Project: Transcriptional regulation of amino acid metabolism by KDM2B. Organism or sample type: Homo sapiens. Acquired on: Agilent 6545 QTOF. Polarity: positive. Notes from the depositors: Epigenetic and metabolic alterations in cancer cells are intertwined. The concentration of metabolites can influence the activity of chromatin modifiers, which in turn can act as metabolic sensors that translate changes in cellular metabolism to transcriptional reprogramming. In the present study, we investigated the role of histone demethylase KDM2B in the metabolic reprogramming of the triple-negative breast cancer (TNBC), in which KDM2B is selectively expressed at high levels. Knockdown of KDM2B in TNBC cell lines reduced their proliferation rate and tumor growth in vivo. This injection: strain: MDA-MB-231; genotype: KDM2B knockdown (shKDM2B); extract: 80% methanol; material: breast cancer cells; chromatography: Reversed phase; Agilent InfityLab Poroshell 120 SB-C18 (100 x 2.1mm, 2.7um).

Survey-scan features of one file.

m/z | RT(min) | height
358.7119 | 8.28 | 2.0e5
735.6209 | 8.28 | 1.8e5
360.2004 | 8.29 | 2.5e5
490.2859 | 8.29 | 1.8e5
459.2786 | 8.30 | 6.4e5
313.1545 | 8.30 | 4.1e5
504.3370 | 8.30 | 3.9e5
332.1698 | 8.30 | 3.1e5
306.1537 | 8.30 | 2.6e5
520.3129 | 8.30 | 2.3e5
649.6151 | 8.30 | 1.7e5
905.2255 | 8.30 | 1.6e5
182.1899 | 8.30 | 1.6e5
745.4001 | 8.31 | 7.8e5
559.3033 | 8.31 | 2.7e5
840.7803 | 8.31 | 2.0e5
559.5542 | 8.33 | 2.8e5
224.9706 | 8.33 | 2.4e5
904.6265 | 8.33 | 1.5e5
546.3085 | 8.34 | 3.5e5
830.0002 | 8.34 | 3.5e5
1037.4983 | 8.34 | 3.3e5
830.2000 | 8.34 | 3.3e5
830.4009 | 8.34 | 2.7e5
1037.2484 | 8.34 | 2.3e5
146.0598 | 8.34 | 2.1e5
239.2308 | 8.34 | 1.9e5
412.2086 | 8.34 | 1.8e5
1037.9977 | 8.34 | 1.6e5
830.5986 | 8.34 | 1.5e5
139.0751 | 8.35 | 1.6e5
176.1428 | 8.36 | 2.0e5
859.9185 | 8.37 | 2.7e5
860.1695 | 8.37 | 2.5e5
688.3364 | 8.37 | 2.2e5
688.1365 | 8.37 | 2.1e5
448.9336 | 8.37 | 2.1e5
563.3152 | 8.37 | 1.8e5
688.5381 | 8.37 | 1.7e5
186.1120 | 8.37 | 1.7e5
225.2213 | 8.37 | 1.7e5
121.1011 | 8.37 | 1.5e5
299.6252 | 8.39 | 8.6e5
438.2310 | 8.39 | 3.1e5
759.3707 | 8.39 | 2.4e5
220.2118 | 8.39 | 1.8e5
466.2623 | 8.39 | 1.6e5
948.2116 | 8.40 | 7.0e5
948.4618 | 8.40 | 7.0e5
758.9708 | 8.40 | 3.4e5
758.7714 | 8.40 | 3.3e5
948.9621 | 8.40 | 3.1e5
759.1726 | 8.40 | 2.7e5
947.9623 | 8.40 | 2.7e5
758.5728 | 8.40 | 1.8e5
329.8139 | 8.41 | 1.7e5
449.4360 | 8.41 | 1.5e5
684.7839 | 8.42 | 2.3e5
657.7288 | 8.43 | 6.1e5
493.5482 | 8.43 | 2.2e5
276.1434 | 8.44 | 8.7e5
493.7984 | 8.44 | 2.3e5
304.1746 | 8.46 | 7.8e5
299.9593 | 8.46 | 5.2e5
290.1956 | 8.46 | 5.0e5
111.0804 | 8.46 | 2.5e5
204.1225 | 8.47 | 1.4e6
192.1226 | 8.47 | 4.6e5
189.1118 | 8.47 | 1.9e5
203.1272 | 8.48 | 2.8e5
460.1200 | 8.49 | 2.5e5
560.3274 | 8.49 | 1.8e5
201.1115 | 8.52 | 1.9e5
128.1069 | 8.53 | 6.1e5
172.9765 | 8.53 | 5.3e5
139.1114 | 8.53 | 1.6e5
186.1676 | 8.54 | 2.3e5
109.1014 | 8.56 | 7.4e5
213.1593 | 8.56 | 1.5e5
359.2280 | 8.57 | 1.4e6
325.2073 | 8.57 | 1.8e5
592.3453 | 8.60 | 2.2e5
346.3231 | 8.60 | 1.5e5
575.1284 | 8.61 | 5.2e5
332.2057 | 8.61 | 5.1e5
276.1803 | 8.61 | 3.0e5
444.7618 | 8.61 | 2.8e5
336.2010 | 8.61 | 2.6e5
444.5116 | 8.61 | 2.3e5
434.2746 | 8.61 | 2.2e5
360.2379 | 8.62 | 3.6e5
471.2809 | 8.62 | 2.6e5
406.2422 | 8.62 | 2.2e5
113.0962 | 8.63 | 2.2e5
167.0226 | 8.63 | 2.2e5
549.9109 | 8.66 | 3.6e5
548.3640 | 8.66 | 2.5e5
320.2060 | 8.66 | 2.2e5
458.2604 | 8.66 | 1.6e5
530.2630 | 8.66 | 1.5e5
